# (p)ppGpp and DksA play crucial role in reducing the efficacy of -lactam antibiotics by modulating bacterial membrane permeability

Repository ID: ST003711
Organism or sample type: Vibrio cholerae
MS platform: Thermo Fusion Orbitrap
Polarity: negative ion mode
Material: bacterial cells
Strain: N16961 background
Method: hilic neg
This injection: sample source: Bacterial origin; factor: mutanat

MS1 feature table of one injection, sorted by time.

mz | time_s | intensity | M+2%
314.726 | 132 | 2.7e4 | -
404.632 | 132 | 2.5e4 | -
392.653 | 132 | 2.4e4 | -
424.247 | 132 | 2.3e4 | -
466.585 | 132 | 2.3e4 | -
240.793 | 132 | 2.3e4 | -
390.656 | 132 | 2.2e4 | -
554.495 | 132 | 2.0e4 | -
540.518 | 132 | 2.0e4 | -
122.037 | 132 | 2.0e4 | -
117.929 | 132 | 2.0e4 | -
98.967 | 132 | 2.0e4 | -
630.425 | 132 | 1.8e4 | -
292.071 | 132 | 1.7e4 | -
262.012 | 132 | 1.7e4 | -
542.515 | 132 | 1.7e4 | -
325.089 | 132 | 1.7e4 | -
244.787 | 132 | 1.5e4 | -
478.565 | 132 | 1.5e4 | -
706.355 | 132 | 1.4e4 | -
199.001 | 132 | 1.4e4 | -
560.487 | 132 | 1.4e4 | -
174.957 | 132 | 1.3e4 | -
462.591 | 132 | 1.1e4 | -
708.352 | 132 | 1.1e4 | -
489.662 | 132 | 9.5e3 | -
412.621 | 132 | 9.3e3 | -
628.428 | 132 | 9.3e3 | -
157.908 | 132 | 9.3e3 | -
178.018 | 132 | 9.2e3 | -
602.387 | 132 | 9.1e3 | -
186.077 | 132 | 6.8e3 | -
470.580 | 132 | 6.8e3 | -
618.446 | 132 | 6.7e3 | -
160.007 | 132 | 6.2e3 | -
637.527 | 132 | 5.8e3 | -
348.925 | 132 | 4.8e3 | -
284.863 | 134 | 5.4e4 | -
123.022 | 134 | 4.5e4 | -
204.028 | 134 | 2.6e4 | -
221.950 | 134 | 2.4e4 | -
324.023 | 134 | 2.2e4 | -
190.012 | 134 | 2.1e4 | -
320.074 | 134 | 2.1e4 | -
181.980 | 134 | 2.0e4 | -
162.023 | 134 | 1.6e4 | -
240.924 | 134 | 1.3e4 | -
329.153 | 134 | 1.3e4 | -
688.383 | 134 | 1.2e4 | -
394.650 | 134 | 1.2e4 | -
94.030 | 134 | 1.2e4 | -
388.658 | 134 | 1.0e4 | -
112.988 | 134 | 9.7e3 | -
137.918 | 134 | 8.9e3 | -
300.749 | 134 | 8.7e3 | -
269.890 | 134 | 8.0e3 | -
154.869 | 134 | 7.5e3 | -
153.019 | 134 | 7.1e3 | -
302.746 | 134 | 6.5e3 | -
225.026 | 134 | 6.3e3 | -
357.719 | 134 | 5.5e3 | -
118.927 | 134 | 5.2e3 | -
238.049 | 134 | 5.2e3 | -
231.045 | 136 | 5.2e4 | -
96.970 | 136 | 5.0e4 | -
110.976 | 136 | 3.2e4 | -
122.041 | 136 | 2.5e4 | -
80.965 | 136 | 1.9e4 | -
468.583 | 136 | 1.8e4 | -
286.861 | 136 | 1.7e4 | -
316.082 | 136 | 1.5e4 | -
187.025 | 136 | 1.5e4 | -
262.039 | 136 | 1.5e4 | -
538.521 | 136 | 1.5e4 | -
634.419 | 136 | 1.3e4 | -
343.823 | 136 | 1.2e4 | -
284.063 | 136 | 1.1e4 | -
436.002 | 136 | 1.1e4 | -
345.820 | 136 | 1.1e4 | -
692.378 | 136 | 9.3e3 | -
127.016 | 136 | 9.2e3 | -
156.030 | 136 | 9.0e3 | -
122.010 | 136 | 8.8e3 | -
419.752 | 136 | 8.7e3 | -
182.930 | 136 | 8.7e3 | -
612.454 | 136 | 7.9e3 | -
263.950 | 136 | 7.5e3 | -
146.028 | 136 | 7.4e3 | -
225.995 | 136 | 7.3e3 | -
298.752 | 136 | 7.2e3 | -
317.099 | 136 | 7.2e3 | -
507.581 | 136 | 6.3e3 | -
686.387 | 136 | 6.3e3 | -
155.046 | 136 | 6.2e3 | -
374.245 | 138 | 4.1e4 | -
153.868 | 138 | 3.8e4 | -
434.266 | 138 | 3.8e4 | -
135.921 | 138 | 2.7e4 | -
344.099 | 138 | 2.0e4 | -
420.251 | 138 | 1.5e4 | -
434.004 | 138 | 1.4e4 | -
387.091 | 138 | 1.3e4 | -
690.380 | 138 | 1.3e4 | -
232.976 | 138 | 1.2e4 | -
122.012 | 138 | 1.1e4 | -
359.716 | 138 | 9.4e3 | -
232.083 | 138 | 8.6e3 | -
326.188 | 138 | 8.0e3 | -
306.039 | 138 | 7.1e3 | -
448.614 | 138 | 6.9e3 | -
148.063 | 138 | 6.5e3 | -
151.040 | 138 | 6.4e3 | -
158.127 | 138 | 5.7e3 | -
199.805 | 140 | 4.9e4 | -
257.819 | 140 | 4.2e4 | -
255.822 | 140 | 4.2e4 | -
155.866 | 140 | 3.3e4 | -
170.024 | 140 | 3.1e4 | -
417.322 | 140 | 2.5e4 | -
171.043 | 140 | 1.5e4 | -
398.028 | 140 | 1.4e4 | -
259.816 | 140 | 1.3e4 | -
201.802 | 140 | 1.2e4 | -
196.025 | 140 | 1.1e4 | -
340.126 | 140 | 6.4e3 | -
108.022 | 140 | 6.3e3 | -
283.786 | 140 | 6.0e3 | -
217.003 | 141 | 4.1e4 | -
218.983 | 141 | 3.3e4 | -
181.027 | 141 | 1.6e4 | -
290.065 | 141 | 1.3e4 | -
229.012 | 141 | 1.2e4 | -
220.980 | 141 | 1.1e4 | -
137.045 | 141 | 8.1e3 | -
422.072 | 141 | 8.0e3 | -
134.866 | 141 | 7.9e3 | -
213.125 | 141 | 6.0e3 | -
366.094 | 143 | 4.1e4 | -
304.896 | 143 | 3.7e4 | -
302.899 | 143 | 3.6e4 | -
360.998 | 143 | 1.9e4 | -
267.072 | 143 | 1.6e4 | -
228.943 | 143 | 1.5e4 | -
243.028 | 143 | 1.5e4 | -
99.045 | 143 | 1.1e4 | -
288.922 | 143 | 1.1e4 | -
172.021 | 143 | 9.6e3 | -
246.938 | 143 | 7.4e3 | -
307.890 | 143 | 7.2e3 | -
124.040 | 143 | 7.2e3 | -
607.999 | 143 | 6.7e3 | -
209.854 | 143 | 6.0e3 | -
266.923 | 145 | 4.1e4 | -
389.120 | 145 | 3.3e4 | -
268.920 | 145 | 3.0e4 | -
286.891 | 145 | 2.4e4 | -
189.034 | 145 | 2.1e4 | -
319.045 | 145 | 1.5e4 | -
358.826 | 145 | 1.4e4 | -
135.013 | 145 | 1.1e4 | -
244.940 | 145 | 1.1e4 | -
666.880 | 145 | 1.0e4 | -
506.691 | 145 | 8.8e3 | -
528.844 | 145 | 8.7e3 | -
664.884 | 145 | 7.4e3 | -
306.941 | 145 | 7.1e3 | -
233.008 | 147 | 5.2e4 | -
352.972 | 147 | 2.0e4 | -
217.034 | 147 | 1.4e4 | -
213.889 | 147 | 1.3e4 | -
215.886 | 147 | 1.2e4 | -
209.967 | 147 | 1.2e4 | -
530.842 | 147 | 1.1e4 | -
432.759 | 147 | 8.7e3 | -
532.839 | 147 | 8.3e3 | -
394.803 | 147 | 7.8e3 | -
668.878 | 147 | 4.9e3 | -
164.035 | 147 | 4.8e3 | -
195.087 | 148 | 1.7e4 | -
247.045 | 148 | 1.5e4 | -
234.976 | 148 | 1.3e4 | -
282.033 | 148 | 1.2e4 | -
338.949 | 148 | 1.1e4 | -
377.120 | 148 | 9.2e3 | -
171.027 | 148 | 9.2e3 | -
320.978 | 148 | 8.4e3 | -
125.001 | 148 | 8.2e3 | -
139.975 | 148 | 6.1e3 | -
103.040 | 150 | 3.5e4 | -
187.001 | 150 | 3.0e4 | -
281.088 | 150 | 2.6e4 | -
356.121 | 150 | 2.5e4 | -
336.952 | 150 | 2.5e4 | -
243.968 | 150 | 2.1e4 | -
217.012 | 150 | 2.1e4 | -
164.954 | 150 | 2.0e4 | -
311.099 | 150 | 1.8e4 | -
225.063 | 150 | 1.7e4 | -
172.986 | 150 | 1.6e4 | -
371.050 | 150 | 1.5e4 | -
